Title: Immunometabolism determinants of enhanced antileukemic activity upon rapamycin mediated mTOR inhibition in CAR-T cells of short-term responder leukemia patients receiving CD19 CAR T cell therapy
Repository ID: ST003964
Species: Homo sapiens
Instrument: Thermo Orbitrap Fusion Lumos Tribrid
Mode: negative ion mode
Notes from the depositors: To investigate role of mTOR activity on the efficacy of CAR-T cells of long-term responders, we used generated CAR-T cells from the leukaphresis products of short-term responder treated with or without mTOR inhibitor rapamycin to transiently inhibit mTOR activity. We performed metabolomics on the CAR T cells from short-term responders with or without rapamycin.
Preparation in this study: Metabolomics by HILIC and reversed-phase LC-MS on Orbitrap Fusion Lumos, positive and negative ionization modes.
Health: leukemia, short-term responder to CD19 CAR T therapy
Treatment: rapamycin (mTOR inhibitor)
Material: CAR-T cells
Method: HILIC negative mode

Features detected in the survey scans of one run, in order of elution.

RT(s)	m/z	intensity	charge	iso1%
318	226.145	5.4e4	-	-
319	288.010	7.1e4	-	-
319	748.529	5.1e5	1	49
319	776.560	2.0e5	-	-
320	122.970	8.7e4	-	-
320	115.040	5.2e5	-	-
320	112.981	7.0e4	-	-
321	260.997	5.1e4	-	-
321	158.947	4.8e4	-	-
321	737.534	4.7e4	-	-
322	112.990	1.0e5	-	-
322	140.986	5.1e5	-	-
322	102.010	4.0e5	-	-
322	93.009	2.0e5	-	-
322	95.025	1.9e5	-	-
322	245.078	1.2e5	-	-
322	116.934	8.9e4	-	-
322	97.041	4.5e4	-	-
323	243.062	2.6e5	1	11
323	127.051	5.8e4	-	-
323	300.132	4.2e4	-	-
323	746.514	3.5e5	1	46
323	122.971	8.5e4	-	-
323	736.530	8.3e4	-	-
324	153.982	5.0e4	-	-
324	255.227	4.1e4	-	-
325	114.921	4.7e4	-	-
326	287.979	2.7e5	-	-
326	122.971	1.0e5	-	-
326	287.970	6.4e4	-	-
326	112.981	6.1e4	-	-
327	723.518	4.6e5	-	-
328	116.934	1.0e5	-	-
328	122.089	8.1e4	-	-
328	278.987	5.2e4	-	-
330	288.009	8.5e4	-	-
330	114.920	4.3e4	-	-
330	122.978	1.4e5	-	-
330	122.089	8.2e4	-	-
331	351.065	8.4e4	-	-
332	290.037	2.1e5	-	-
332	121.078	2.6e5	-	-
333	122.971	7.6e4	-	-
334	752.558	1.4e5	1	48
334	124.980	1.1e5	-	-
334	313.128	5.1e4	-	-
334	96.977	4.8e4	-	-
335	112.981	6.4e4	-	-
336	123.979	2.8e5	-	-
336	112.982	5.2e4	-	-
337	142.982	4.4e4	-	-
337	246.984	4.0e4	-	-
338	116.934	9.3e4	-	-
338	92.025	9.3e4	-	-
338	122.089	7.8e4	-	-
339	122.980	1.4e5	-	-
339	287.970	5.7e4	-	-
340	123.975	1.1e5	-	-
340	122.972	6.9e4	-	-
340	114.920	4.9e4	-	-
340	298.047	4.6e4	-	-
341	728.561	1.0e5	-	-
341	122.971	7.6e4	-	-
341	727.549	4.8e4	-	-
341	208.984	4.6e4	-	-
343	112.989	1.3e5	-	-
343	122.980	1.2e5	-	-
343	200.002	9.7e4	-	-
343	288.010	9.4e4	-	-
343	122.089	5.2e4	-	-
343	158.947	5.0e4	-	-
344	312.990	4.3e4	-	-
344	791.544	1.0e5	-	-
344	223.134	4.9e4	-	-
344	84.009	4.9e4	-	-
344	729.565	4.7e4	-	-
344	114.921	4.4e4	-	-
346	790.540	1.8e5	-	-
346	726.544	1.0e5	-	-
347	724.528	1.8e5	1	50
348	788.526	6.2e4	-	-
348	114.920	5.5e4	-	-
350	112.990	1.1e5	-	-
350	123.020	6.7e4	-	-
351	112.981	6.1e4	-	-
351	167.038	5.3e4	-	-
351	234.158	4.1e4	-	-
352	114.920	4.8e4	-	-
353	122.981	1.0e5	-	-
353	795.576	6.1e4	-	-
353	287.970	5.2e4	-	-
355	114.920	5.5e4	-	-
355	792.576	5.4e5	1	44
355	700.530	4.1e5	-	-
355	764.525	2.6e5	1	39
355	144.030	1.6e5	-	-
355	790.561	1.6e5	1	43
355	116.934	9.9e4	-	-
355	226.012	9.4e4	-	-
355	778.598	6.3e4	-	-
355	283.246	4.4e4	-	-
356	72.009	7.9e4	-	-
356	150.002	4.0e4	-	-
357	701.533	1.6e5	-	-
357	114.921	4.8e4	-	-
361	129.056	4.1e5	-	-
361	698.514	9.4e4	-	-
361	778.562	9.1e4	1	46
361	112.981	6.7e4	-	-
361	253.031	4.2e4	-	-
361	153.067	2.0e5	-	-
361	762.509	1.2e5	1	42
362	158.946	5.4e4	-	-
362	182.997	4.4e4	-	-
362	158.931	4.2e4	-	-
363	126.056	4.1e4	-	-
363	116.934	9.6e4	-	-
363	122.981	8.5e4	-	-
365	158.947	4.5e4	-	-
365	165.077	2.4e5	-	-
365	287.970	5.9e4	-	-
365	750.567	4.5e4	-	-
366	112.992	8.5e4	-	-
366	205.029	7.3e4	-	-
366	152.002	7.3e4	-	-
366	475.966	4.1e4	-	-
367	288.013	1.6e5	-	-
368	179.997	2.5e5	-	-
368	287.979	2.3e5	-	-
368	738.509	1.7e5	1	47
369	771.575	4.8e4	-	-
369	222.901	4.3e4	-	-
369	769.559	1.3e5	-	-
369	152.035	5.4e4	-	-
369	245.845	5.0e4	-	-
370	112.990	1.1e5	-	-
370	116.934	1.1e5	-	-
370	229.108	5.1e4	-	-
370	114.920	5.0e4	-	-
370	158.947	4.9e4	-	-
371	112.990	1.0e5	-	-
372	764.546	2.6e5	1	40
372	768.554	2.4e5	-	-
372	770.570	1.1e5	-	-
372	672.499	4.7e4	-	-
372	253.031	4.1e4	-	-
374	329.152	4.3e4	-	-
374	271.963	9.2e4	-	-
375	93.009	2.9e5	-	-
375	122.981	6.2e4	-	-
375	163.941	4.2e4	-	-
375	222.077	4.2e4	-	-
375	208.984	4.2e4	-	-
375	97.041	4.2e4	-	-
376	114.921	5.8e4	-	-
376	263.090	7.2e4	-	-
378	238.913	7.7e4	-	-
378	116.934	1.0e5	-	-
378	236.079	5.0e4	-	-
379	102.010	4.3e5	-	-
379	290.969	2.4e5	-	-
379	339.327	5.4e4	-	-
379	257.239	5.1e4	-	-
380	114.921	5.4e4	-	-
380	158.947	5.0e4	-	-
382	702.545	8.8e4	1	39
382	87.011	4.7e4	-	-
382	136.892	4.3e4	-	-
383	352.213	1.9e5	-	-
383	740.525	1.3e5	-	-
383	242.995	6.0e4	-	-
383	155.046	4.1e4	-	-
384	452.411	4.1e4	-	-
384	112.981	6.6e4	-	-
384	121.031	5.7e4	-	-
386	122.981	5.5e4	-	-
386	87.012	4.7e4	-	-
386	112.990	9.9e4	-	-
386	158.947	4.7e4	-	-
388	114.921	4.5e4	-	-
388	288.009	9.5e4	-	-
389	329.234	4.1e4	-	-
389	116.934	1.0e5	-	-
389	741.528	7.2e4	-	-
389	316.890	4.3e4	-	-
390	112.981	6.3e4	-	-
391	278.185	4.5e4	-	-
391	295.182	7.2e4	-	-
391	341.179	5.0e4	-	-
391	172.098	4.3e4	-	-
392	255.968	1.9e5	-	-
393	169.012	1.2e5	-	-
394	730.540	7.8e4	-	-
394	132.929	5.6e4	-	-
394	369.997	4.8e4	-	-
394	251.079	7.5e4	-	-
395	171.986	4.6e4	-	-
396	209.155	4.5e4	-	-
396	114.921	4.1e4	-	-
396	215.002	1.2e5	-	-
